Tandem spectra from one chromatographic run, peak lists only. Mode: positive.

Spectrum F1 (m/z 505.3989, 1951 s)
174.0491 | 16%; 224.2558 | 10%; 252.9872 | 27%; 307.3134 | 12%; 364.0565 | 8%; 384.7693 | 16%; 385.4011 | 11%; 387.1297 | 23%; 388.8492 | 27%; 389.9030 | 11%; 445.2475 | 42%; 446.3873 | 21%; 447.1502 | 13%; 463.2712 | 21%; 467.0258 | 11%; 469.2351 | 9%; 471.4590 | 13%; 487.2438 | 100%; 488.2042 | 43%; 489.1365 | 26%; 496.7938 | 61%; 497.4819 | 21%

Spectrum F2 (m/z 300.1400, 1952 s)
145.1551 | 11%; 188.1017 | 18%; 200.9762 | 13%; 227.0243 | 8%; 240.1779 | 28%; 241.2908 | 14%; 241.9430 | 43%; 245.0883 | 71%; 281.3197 | 13%; 282.1619 | 100%

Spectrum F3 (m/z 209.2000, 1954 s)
100.1317 | 9%; 139.1412 | 28%; 149.0698 | 100%; 167.1357 | 37%; 182.1734 | 32%; 191.0377 | 82%

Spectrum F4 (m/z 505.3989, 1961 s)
177.0372 | 8%; 223.0847 | 9%; 252.9911 | 25%; 341.3245 | 7%; 343.3542 | 8%; 345.3983 | 12%; 386.3287 | 12%; 387.1500 | 27%; 388.1932 | 11%; 389.0297 | 12%; 400.3056 | 11%; 414.8140 | 9%; 420.8831 | 19%; 445.2017 | 32%; 446.6824 | 11%; 447.3337 | 47%; 463.2964 | 7%; 467.1236 | 8%; 469.2088 | 18%; 487.3658 | 69%; 488.3414 | 34%; 497.1292 | 100%

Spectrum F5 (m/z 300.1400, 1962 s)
105.8690 | 22%; 118.1084 | 8%; 168.1869 | 33%; 178.2202 | 8%; 184.0178 | 14%; 217.2772 | 25%; 240.2743 | 100%; 242.1849 | 60%; 244.2531 | 37%; 245.1740 | 45%; 254.1528 | 56%; 258.1973 | 9%; 281.7921 | 66%; 283.1413 | 98%

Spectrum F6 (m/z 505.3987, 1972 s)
252.9630 | 38%; 267.1795 | 11%; 385.0442 | 22%; 386.9550 | 35%; 387.8176 | 16%; 389.1103 | 21%; 404.2686 | 12%; 419.9748 | 20%; 429.3601 | 13%; 437.1001 | 19%; 445.0446 | 65%; 446.2231 | 30%; 447.0573 | 66%; 448.1527 | 29%; 467.2186 | 22%; 468.8866 | 23%; 469.4926 | 15%; 470.4956 | 12%; 487.3296 | 100%; 488.3188 | 61%; 496.7363 | 75%; 497.5151 | 30%

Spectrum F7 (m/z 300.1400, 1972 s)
169.1763 | 18%; 172.0225 | 67%; 237.2774 | 30%; 239.9797 | 5%; 241.0995 | 41%; 263.9209 | 27%; 282.1629 | 100%; 283.2171 | 65%

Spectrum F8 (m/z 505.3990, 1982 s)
253.0116 | 63%; 363.3201 | 12%; 365.3607 | 22%; 372.3854 | 12%; 386.9799 | 29%; 388.3405 | 19%; 389.1629 | 22%; 401.2429 | 12%; 411.3793 | 16%; 420.1121 | 33%; 421.0638 | 16%; 445.2456 | 46%; 447.1133 | 38%; 448.0333 | 20%; 459.3996 | 17%; 461.5082 | 13%; 463.2490 | 41%; 466.3236 | 16%; 469.3405 | 11%; 487.3415 | 70%; 488.3492 | 49%; 497.1436 | 100%

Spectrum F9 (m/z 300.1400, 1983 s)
170.1992 | 13%; 235.0339 | 15%; 241.1987 | 37%; 243.1772 | 29%; 246.9771 | 10%; 264.2935 | 10%; 283.3060 | 100%

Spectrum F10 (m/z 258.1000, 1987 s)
109.1129 | 12%; 123.1648 | 4%; 132.0568 | 7%; 137.0740 | 7%; 139.1805 | 9%; 159.1656 | 5%; 160.1916 | 7%; 171.1012 | 8%; 186.1248 | 11%; 187.0941 | 4%; 191.0248 | 9%; 197.2525 | 13%; 198.1391 | 41%; 199.0892 | 31%; 212.2416 | 7%; 214.0532 | 34%; 215.1158 | 11%; 216.0309 | 16%; 230.1892 | 19%; 231.0283 | 12%; 240.1729 | 100%; 241.1169 | 62%

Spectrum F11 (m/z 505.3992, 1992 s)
174.1772 | 11%; 252.9594 | 40%; 311.0543 | 16%; 321.0880 | 12%; 367.7267 | 11%; 387.0195 | 48%; 389.0799 | 38%; 390.0911 | 14%; 392.7753 | 15%; 445.1896 | 64%; 447.1314 | 86%; 448.1319 | 21%; 460.3466 | 13%; 463.2609 | 37%; 467.0769 | 25%; 469.1656 | 53%; 470.3581 | 28%; 477.4757 | 17%; 487.2544 | 100%; 488.3053 | 77%; 496.7950 | 55%; 497.4941 | 52%

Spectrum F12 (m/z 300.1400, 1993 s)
76.9309 | 18%; 222.9948 | 33%; 226.0359 | 31%; 240.2592 | 46%; 241.2567 | 9%; 242.1437 | 28%; 244.9339 | 18%; 257.2031 | 7%; 282.1986 | 100%; 283.2446 | 97%

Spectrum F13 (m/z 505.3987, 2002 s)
174.1284 | 16%; 253.1720 | 12%; 370.9206 | 15%; 385.3842 | 13%; 387.1429 | 41%; 388.9445 | 34%; 417.3755 | 16%; 420.1921 | 12%; 427.1576 | 12%; 445.1873 | 40%; 446.1980 | 17%; 447.3141 | 24%; 448.0818 | 17%; 461.1135 | 20%; 463.3028 | 12%; 467.1037 | 19%; 469.2119 | 19%; 476.7787 | 18%; 487.4514 | 92%; 488.3597 | 39%; 496.8705 | 100%; 497.4857 | 30%

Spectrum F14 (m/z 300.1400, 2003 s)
245.1996 | 5%; 259.1313 | 23%; 264.0784 | 8%; 282.1875 | 20%; 283.2522 | 100%

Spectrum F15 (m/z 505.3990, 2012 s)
221.1668 | 8%; 252.9928 | 22%; 341.3852 | 7%; 365.1002 | 8%; 378.2955 | 12%; 387.1055 | 32%; 388.8879 | 12%; 389.9600 | 8%; 445.1563 | 31%; 446.2760 | 17%; 447.0947 | 35%; 447.8729 | 28%; 449.0790 | 10%; 463.3649 | 10%; 467.0036 | 13%; 469.5056 | 21%; 487.3417 | 59%; 488.3145 | 45%; 489.3092 | 8%; 490.2188 | 8%; 497.1248 | 98%; 505.4043 | 100%

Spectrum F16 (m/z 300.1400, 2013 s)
127.1459 | 83%; 178.0325 | 21%; 238.7867 | 85%; 244.0849 | 100%; 246.2098 | 54%; 255.9547 | 80%; 283.1375 | 72%

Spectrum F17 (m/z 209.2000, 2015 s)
139.1675 | 23%; 148.9475 | 100%; 152.1819 | 3%; 153.1604 | 5%; 166.9945 | 55%; 182.1783 | 36%; 191.0222 | 86%

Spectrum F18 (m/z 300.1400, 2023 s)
108.0609 | 19%; 126.0140 | 19%; 158.0575 | 60%; 163.0683 | 30%; 208.0375 | 57%; 239.1997 | 45%; 240.2668 | 74%; 243.1855 | 88%; 245.0414 | 79%; 257.1532 | 53%; 258.1347 | 100%; 259.0095 | 62%; 264.0352 | 17%; 282.3331 | 80%; 283.0230 | 15%

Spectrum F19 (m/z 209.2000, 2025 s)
139.1647 | 18%; 149.0178 | 100%; 153.1570 | 6%; 167.0289 | 48%; 182.1869 | 36%; 190.9877 | 85%

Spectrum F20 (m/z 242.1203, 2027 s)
154.1168 | 6%; 156.1566 | 16%; 173.0445 | 5%; 181.1689 | 13%; 182.1006 | 100%; 183.0912 | 13%; 184.0190 | 11%; 194.2221 | 6%; 200.0376 | 34%; 201.1068 | 5%; 206.0858 | 6%; 224.1946 | 25%; 225.1764 | 19%

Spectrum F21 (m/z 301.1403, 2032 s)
171.1096 | 14%; 177.0202 | 10%; 225.1056 | 9%; 232.1007 | 7%; 240.2431 | 100%; 241.0606 | 9%; 245.0119 | 34%; 283.2228 | 14%

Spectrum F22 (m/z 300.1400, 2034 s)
141.0528 | 9%; 239.9539 | 11%; 243.2553 | 4%; 244.9879 | 11%; 254.1335 | 14%; 256.8479 | 12%; 265.1936 | 2%; 283.3561 | 29%; 300.1431 | 100%

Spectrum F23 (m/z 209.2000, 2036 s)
100.1283 | 9%; 139.0645 | 30%; 149.0037 | 100%; 153.1497 | 5%; 166.9820 | 49%; 182.1894 | 26%; 191.0092 | 66%

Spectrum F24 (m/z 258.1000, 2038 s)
83.0400 | 5%; 114.0734 | 5%; 170.2197 | 5%; 183.1904 | 18%; 184.1739 | 7%; 185.0154 | 4%; 191.0246 | 6%; 196.0850 | 7%; 197.1704 | 5%; 198.1219 | 41%; 198.9941 | 26%; 199.9913 | 13%; 201.1737 | 11%; 202.2146 | 4%; 214.2648 | 8%; 215.1566 | 4%; 216.1875 | 16%; 217.0603 | 17%; 223.2516 | 5%; 239.2682 | 6%; 240.1408 | 100%; 241.2688 | 75%

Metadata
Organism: Homo sapiens
Instrument: LTQ Velos ETD
Material: cerebrospinal fluid
Method: lipidomics LC-MS/MS positive mode
Clinical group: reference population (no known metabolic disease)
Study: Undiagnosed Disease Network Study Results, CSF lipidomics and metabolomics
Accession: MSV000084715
